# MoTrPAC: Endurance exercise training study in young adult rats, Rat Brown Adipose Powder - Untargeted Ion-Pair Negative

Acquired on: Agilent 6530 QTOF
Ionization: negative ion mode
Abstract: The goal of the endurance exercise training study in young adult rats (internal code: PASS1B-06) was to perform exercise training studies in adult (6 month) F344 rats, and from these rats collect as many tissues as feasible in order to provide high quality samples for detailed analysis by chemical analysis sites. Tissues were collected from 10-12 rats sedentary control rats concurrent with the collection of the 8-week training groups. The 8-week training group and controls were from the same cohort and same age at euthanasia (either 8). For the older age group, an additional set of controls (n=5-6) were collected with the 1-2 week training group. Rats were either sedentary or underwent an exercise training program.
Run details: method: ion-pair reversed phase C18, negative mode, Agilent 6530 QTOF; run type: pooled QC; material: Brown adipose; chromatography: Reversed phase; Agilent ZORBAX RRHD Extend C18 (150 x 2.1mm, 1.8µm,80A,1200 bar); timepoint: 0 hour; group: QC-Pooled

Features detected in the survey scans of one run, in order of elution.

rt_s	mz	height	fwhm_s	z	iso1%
515	815.028	3.8e3	10	-	-
515	722.195	3.8e3	5	1	37
515	453.015	3.1e3	11	-	-
515	1118.085	2.5e3	9	-	-
515	530.961	2.3e3	12	-	-
516	510.062	8.3e3	13	1	24
516	438.127	7.7e3	6	-	-
516	513.037	7.6e3	13	1	21
516	450.041	6.3e3	12	-	-
516	1169.122	4.9e3	11	1	50
516	816.044	3.3e3	12	1	52
516	132.924	2.8e3	17	-	-
516	375.131	2.3e3	5	-	-
516	1185.088	2.2e3	11	-	-
517	516.012	1.1e4	18	1	17
517	509.995	5.7e3	17	1	28
517	879.039	3.8e3	9	1	33
517	529.005	3.3e3	14	-	-
517	1011.311	2.8e3	11	1	46
518	656.176	9.2e3	6	1	28
518	885.057	4.1e3	9	1	38
518	546.065	3.1e3	7	-	-
518	678.159	2.6e3	5	1	31
519	394.091	9.7e3	6	1	21
519	410.045	9.0e3	5	-	-
519	130.945	5.2e3	29	-	-
519	411.042	4.7e3	4	-	-
519	116.929	2.9e3	36	-	-
519	594.973	2.6e3	22	-	-
519	391.116	2.6e3	7	-	-
521	299.007	4.9e3	22	-	-
521	855.227	4.4e3	6	1	53
522	141.017	4.1e3	27	-	-
522	600.989	4.1e3	21	1	24
522	115.921	3.0e3	24	-	-
525	685.967	2.8e3	17	-	-
526	330.061	2.4e3	7	-	-
529	219.978	4.9e3	26	-	-
529	381.010	3.5e3	24	-	-
530	59.015	4.3e3	35	-	-
531	217.004	9.3e3	26	-	-
531	222.952	3.1e3	24	-	-
532	383.984	2.5e3	23	-	-
533	161.914	5.6e3	24	-	-
534	444.122	3.7e3	6	-	-
535	225.927	5.4e3	21	-	-
535	143.992	4.8e3	24	-	-
535	326.194	2.4e3	27	-	-
536	280.159	3.2e3	25	-	-
537	1051.947	1.0e4	4	1	34
538	245.035	2.8e3	13	-	-
539	413.023	3.7e3	5	-	-
539	675.109	2.8e3	4	-	-
540	582.191	5.7e3	6	1	29
541	1002.171	3.9e3	9	-	-
541	124.984	3.5e3	23	-	-
542	980.189	7.7e3	9	1	38
542	940.201	5.3e3	4	1	49
542	740.086	3.9e3	9	-	-
542	671.077	3.5e3	9	-	-
542	844.357	3.1e3	9	1	54
542	733.053	2.7e3	8	-	-
542	756.053	2.6e3	10	-	-
542	677.091	2.5e3	9	1	37
543	928.212	2.4e3	7	2	77
544	667.064	8.2e3	8	1	36
544	482.103	2.7e3	7	-	-
544	917.221	2.5e3	6	2	68
544	306.076	2.4e3	6	-	-
545	305.069	5.6e3	5	2	36
545	731.102	2.7e3	9	1	41
545	936.197	2.3e3	5	2	62
547	395.088	7.3e3	5	1	15
547	1166.275	6.9e3	5	1	45
547	734.068	3.6e3	11	1	37
547	1007.243	2.7e3	5	-	-
547	762.068	2.3e3	10	-	-
547	683.109	2.2e3	5	-	-
548	576.105	6.9e3	4	1	30
548	1188.257	4.4e3	4	1	57
548	1097.252	2.2e3	4	-	-
549	146.966	1.3e4	4	-	-
549	214.988	2.9e3	4	-	-
549	223.979	2.8e3	4	-	-
549	221.004	2.4e3	4	-	-
549	217.963	2.3e3	5	-	-
549	507.086	2.2e3	4	-	-
550	1038.023	2.5e3	4	-	-
551	350.037	7.9e3	3	-	-
551	338.066	5.0e3	4	-	-
551	979.161	2.8e3	11	-	-
551	218.968	2.6e3	4	-	-
552	1044.198	2.2e3	5	-	-
553	1151.187	3.9e3	6	-	-
553	387.972	3.3e3	8	-	-
553	967.630	2.4e3	8	2	72
554	341.085	1.1e4	4	-	-
554	1194.865	1.0e4	5	1	41
554	1195.200	9.9e3	4	1	25
554	923.102	8.3e3	7	1	22
554	120.981	7.1e3	7	-	-
554	1045.170	6.1e3	6	2	63
554	1150.688	5.9e3	6	-	-
554	536.069	5.8e3	7	1	21
554	939.653	5.5e3	6	2	57
554	1185.240	5.1e3	6	1	34
554	1124.518	4.7e3	5	-	-
554	1124.853	4.7e3	4	-	-
554	271.985	3.6e3	6	-	-
554	483.021	3.6e3	7	-	-
554	1125.184	3.2e3	5	-	-
554	883.114	3.2e3	6	-	-
554	158.925	3.0e3	8	-	-
554	730.077	3.0e3	9	-	-
554	200.948	2.9e3	7	-	-
554	988.637	2.7e3	6	-	-
554	974.205	2.4e3	8	-	-
554	1131.843	2.4e3	4	3	105
555	960.146	1.1e4	7	1	23
555	629.136	8.7e3	7	1	33
555	1195.532	6.2e3	5	-	-
555	519.041	5.7e3	8	-	-
555	564.065	3.4e3	7	-	-
555	1178.666	3.1e3	7	-	-
555	1134.139	2.6e3	7	-	-
556	399.047	1.2e4	6	1	13
556	854.127	8.9e3	7	1	23
556	311.977	8.2e3	11	-	-
556	1181.672	7.5e3	8	2	74
556	970.636	5.7e3	8	2	69
556	308.005	4.9e3	8	-	-
556	1076.656	4.7e3	6	1	22
556	854.629	4.0e3	6	2	52
556	1073.148	3.4e3	10	1	46
556	198.918	2.9e3	10	-	-
556	732.025	2.3e3	8	-	-
556	520.991	2.2e3	10	-	-
557	1092.120	7.8e3	10	1	42
557	557.092	7.6e3	12	-	-
557	881.085	7.2e3	10	1	30
557	523.013	6.8e3	9	1	14
557	309.954	4.3e3	11	-	-
557	232.011	4.3e3	11	-	-
557	1192.664	4.1e3	7	-	-
557	768.127	3.9e3	11	1	41
557	1058.152	3.2e3	7	-	-
557	1087.148	3.1e3	5	2	75
557	506.042	3.0e3	7	-	-
557	329.988	2.4e3	7	-	-
557	459.014	2.4e3	9	-	-
557	865.620	2.4e3	6	-	-
557	981.627	2.2e3	7	-	-
558	676.064	1.1e4	5	1	16
558	670.049	6.3e3	11	1	21
558	163.937	5.9e3	8	-	-
558	1120.118	5.6e3	5	1	37
558	909.082	4.4e3	5	1	25
558	1114.106	4.3e3	6	-	-
558	903.068	3.9e3	5	-	-
558	1150.213	2.2e3	6	-	-
559	1057.190	9.9e3	6	-	-
559	295.007	6.3e3	8	-	-
559	528.024	4.9e3	6	-	-
559	181.948	4.6e3	6	-	-
559	761.041	2.8e3	5	-	-
559	522.007	2.5e3	7	-	-
560	846.157	1.2e4	4	1	35
560	635.122	4.2e3	5	-	-
560	1079.169	3.8e3	7	-	-
560	322.044	3.3e3	5	-	-
561	837.087	9.5e3	4	1	26
561	698.117	7.2e3	5	1	40
561	1048.123	5.6e3	4	-	-
561	987.117	5.2e3	5	-	-
561	1026.139	5.0e3	4	-	-
561	626.052	4.6e3	5	1	17
561	689.047	3.5e3	4	-	-
561	1070.103	2.7e3	4	-	-
562	622.069	7.5e3	5	1	23
562	1009.101	6.7e3	5	1	38
562	820.046	5.4e3	4	-	-
562	672.007	5.4e3	5	-	-
562	1170.124	5.1e3	5	1	37
562	1031.084	3.6e3	7	1	34
562	1179.194	3.5e3	4	1	48
562	1192.106	3.0e3	3	-	-
563	1131.102	1.3e4	5	1	39
563	133.015	8.4e3	6	-	-
563	1050.127	5.8e3	9	1	35
563	289.018	5.3e3	4	-	-
563	1153.085	5.1e3	5	1	41
563	1028.146	4.5e3	7	1	34
563	1072.111	3.1e3	8	1	28
564	665.990	2.4e3	6	-	-
565	706.001	4.6e3	7	-	-
565	817.110	4.4e3	7	1	33
565	953.136	3.7e3	7	1	36
565	285.023	3.0e3	5	-	-
565	650.031	2.5e3	9	-	-
566	691.052	1.2e4	8	1	20
566	707.017	8.4e3	8	1	25
566	644.030	3.9e3	6	1	38
566	704.043	3.9e3	6	1	33
566	710.059	3.1e3	8	1	34
566	726.030	2.6e3	9	-	-
566	729.004	2.6e3	8	1	27
567	861.074	8.5e3	9	1	32
567	798.012	5.1e3	7	1	26
567	1142.121	4.8e3	5	1	34
567	946.051	2.5e3	9	1	28
568	614.128	3.7e3	4	-	-
568	1164.098	3.2e3	6	1	44
568	620.015	2.4e3	7	-	-
569	174.041	1.2e4	5	-	-
569	386.034	3.5e3	5	-	-
570	259.019	6.8e3	6	-	-
570	782.144	3.5e3	9	1	35
570	663.087	2.7e3	6	-	-
570	299.007	2.5e3	20	-	-
571	698.123	7.6e3	5	1	26
572	821.092	3.6e3	6	1	28
572	633.127	2.9e3	13	1	44
573	673.052	7.8e3	7	1	20
573	217.004	5.0e3	23	1	11
573	610.057	4.4e3	6	-	-
573	514.325	3.0e3	6	-	-
573	431.034	2.7e3	14	-	-
574	695.035	3.8e3	6	1	28
574	219.978	3.4e3	19	-	-
574	143.992	2.9e3	10	-	-
574	799.111	2.8e3	7	-	-
574	222.952	2.3e3	9	-	-
575	467.092	6.6e3	6	1	45
575	161.914	3.0e3	10	-	-
576	703.063	3.9e3	6	-	-
576	640.068	3.7e3	6	-	-
576	130.945	3.6e3	12	-	-
576	141.017	3.2e3	13	-	-
576	225.927	2.5e3	16	-	-
576	725.047	2.3e3	5	-	-
577	402.011	2.5e3	6	-	-
578	749.190	3.7e3	6	-	-
578	576.075	3.3e3	7	1	22
578	404.151	2.3e3	9	-	-
579	791.082	8.7e3	7	1	26
579	834.981	4.2e3	6	1	24
579	919.959	2.3e3	7	-	-
579	927.108	2.3e3	8	-	-
580	750.002	8.1e3	7	1	20
580	659.009	6.7e3	6	1	23
580	1183.081	6.1e3	6	1	37
580	687.051	5.2e3	6	1	28
580	382.101	4.4e3	6	-	-
580	662.050	3.9e3	5	-	-
580	1155.086	3.5e3	6	1	55
580	656.033	3.1e3	6	-	-
580	905.127	3.0e3	8	1	46
580	813.064	3.0e3	7	1	44
580	1177.066	2.9e3	6	1	58
580	657.992	2.4e3	6	-	-
581	788.069	1.1e4	6	1	27
581	682.128	9.3e3	12	1	30
581	810.051	6.4e3	5	-	-
581	832.037	2.9e3	5	-	-
582	1001.089	1.2e4	5	1	41
582	1023.072	8.0e3	4	1	31
582	207.015	4.3e3	7	-	-
583	160.045	9.7e3	5	-	-
583	526.996	5.4e3	6	-	-
583	115.005	5.1e3	4	-	-
583	962.068	2.9e3	5	1	54
583	678.097	2.9e3	6	-	-
583	1045.052	2.7e3	5	1	44
583	464.000	2.5e3	6	-	-
583	135.030	2.4e3	7	-	-
584	245.022	5.8e3	5	-	-
584	487.973	3.7e3	5	-	-
584	242.048	3.5e3	5	-	-
584	161.047	2.5e3	6	-	-
585	59.015	6.7e3	15	-	-
586	363.161	2.5e3	3	-	-
586	119.036	2.3e3	8	-	-
587	764.051	1.1e4	4	1	27
587	827.045	1.0e4	4	1	28
587	696.145	8.5e3	14	1	31
587	184.987	6.9e3	5	-	-
587	457.016	6.6e3	4	-	-
587	543.083	5.0e3	4	-	-
587	379.072	4.8e3	4	1	21
587	195.993	4.5e3	5	-	-
587	928.060	4.4e3	4	-	-
587	369.277	4.3e3	7	1	25
587	137.039	4.2e3	5	-	-
587	953.104	3.2e3	4	1	27
587	280.159	3.2e3	65	-	-
587	1100.163	2.9e3	4	-	-
587	381.987	2.7e3	4	-	-
587	282.954	2.6e3	4	-	-
587	554.090	2.5e3	3	-	-
587	124.009	2.2e3	5	-	-
587	375.226	2.2e3	6	-	-
587	152.003	2.2e3	3	-	-
588	477.040	2.7e3	5	-	-
588	539.986	2.5e3	5	-	-
589	1057.954	1.2e4	4	-	-
589	216.911	7.2e3	5	-	-
589	1177.902	5.7e3	3	-	-
589	1079.936	4.0e3	4	1	31
589	575.009	3.7e3	4	-	-
589	444.026	2.6e3	7	-	-
590	336.861	4.4e3	4	-	-
590	456.809	3.8e3	4	-	-
590	670.050	3.7e3	4	1	22
591	1001.987	7.9e3	4	1	29
591	860.054	3.0e3	4	-	-
591	1099.954	2.6e3	4	-	-
592	904.020	7.7e3	5	1	31
592	760.072	4.8e3	5	1	33
592	800.036	3.4e3	5	1	23
592	973.123	2.9e3	5	1	40
593	806.051	6.6e3	5	1	29
593	424.126	3.2e3	5	-	-
593	436.956	2.6e3	5	-	-
593	768.104	2.6e3	6	-	-
593	749.096	2.4e3	5	-	-
593	1011.182	2.4e3	5	1	41
594	662.103	9.3e3	6	1	25
594	1026.097	6.8e3	4	1	40
594	1189.114	5.3e3	4	1	48
594	540.054	5.0e3	6	1	20
594	771.078	4.9e3	5	-	-
594	725.098	4.2e3	7	1	28
595	1135.110	9.8e3	5	1	35
595	545.973	6.5e3	6	1	20
595	1089.129	5.0e3	6	1	37
595	1129.098	3.9e3	6	1	38
595	360.971	3.1e3	10	-	-
595	1157.092	2.7e3	6	1	52
595	1169.097	2.6e3	7	1	42
595	951.020	2.5e3	5	1	34
596	788.000	8.2e3	6	1	24
596	969.097	6.0e3	5	1	27
596	441.041	5.4e3	5	-	-
596	1193.048	5.0e3	5	1	44
596	973.001	3.9e3	5	1	38
596	905.963	3.6e3	5	1	37
596	773.085	2.6e3	9	1	43
596	868.069	2.6e3	5	-	-
597	1021.090	1.1e4	6	1	31
597	594.062	6.1e3	6	1	18
597	657.058	5.8e3	7	1	27
597	918.996	5.3e3	5	1	25
597	530.007	5.0e3	7	1	24
597	891.001	4.3e3	5	1	41
597	525.947	2.9e3	6	-	-
597	637.058	2.8e3	8	1	35
597	912.981	2.6e3	5	1	41
597	1043.072	2.4e3	6	1	44
598	526.967	4.3e3	8	-	-
598	980.932	3.0e3	6	1	38
598	1003.973	2.6e3	5	1	31
598	659.043	2.5e3	7	-	-
599	353.005	6.4e3	5	-	-
599	780.035	6.2e3	5	1	19
599	617.959	4.5e3	8	-	-
599	376.119	4.3e3	5	-	-
599	673.969	3.8e3	7	1	23
599	553.903	3.0e3	7	-	-
599	339.079	2.7e3	6	-	-
599	702.937	2.5e3	4	-	-
599	551.903	2.2e3	6	-	-
600	550.903	2.4e3	6	-	-
601	640.031	6.9e3	6	1	30
601	662.013	3.3e3	6	-	-
602	405.028	5.0e3	4	-	-
602	275.997	4.4e3	6	-	-
602	805.145	2.9e3	7	1	67
602	213.002	2.3e3	7	-	-
602	405.072	2.2e3	6	-	-
603	297.980	3.3e3	7	-	-
603	298.070	3.0e3	7	-	-
604	1089.187	6.2e3	5	1	48
604	1111.167	4.5e3	5	1	36
605	706.121	5.3e3	7	1	29
605	389.079	4.3e3	6	-	-
605	246.017	3.4e3	8	-	-
605	720.143	2.7e3	13	-	-
605	791.099	2.2e3	8	1	40
607	493.107	1.2e4	6	1	25
607	515.088	2.3e3	5	-	-
608	143.992	2.8e3	15	-	-
608	443.124	2.7e3	5	-	-
608	617.242	2.6e3	6	1	40
608	916.211	2.3e3	7	1	46
609	803.839	3.6e3	14	-	-
609	299.007	2.2e3	15	-	-
610	141.017	3.4e3	14	-	-
612	399.100	1.1e4	6	1	13
612	338.989	5.0e3	6	-	-
612	964.229	3.7e3	6	1	47
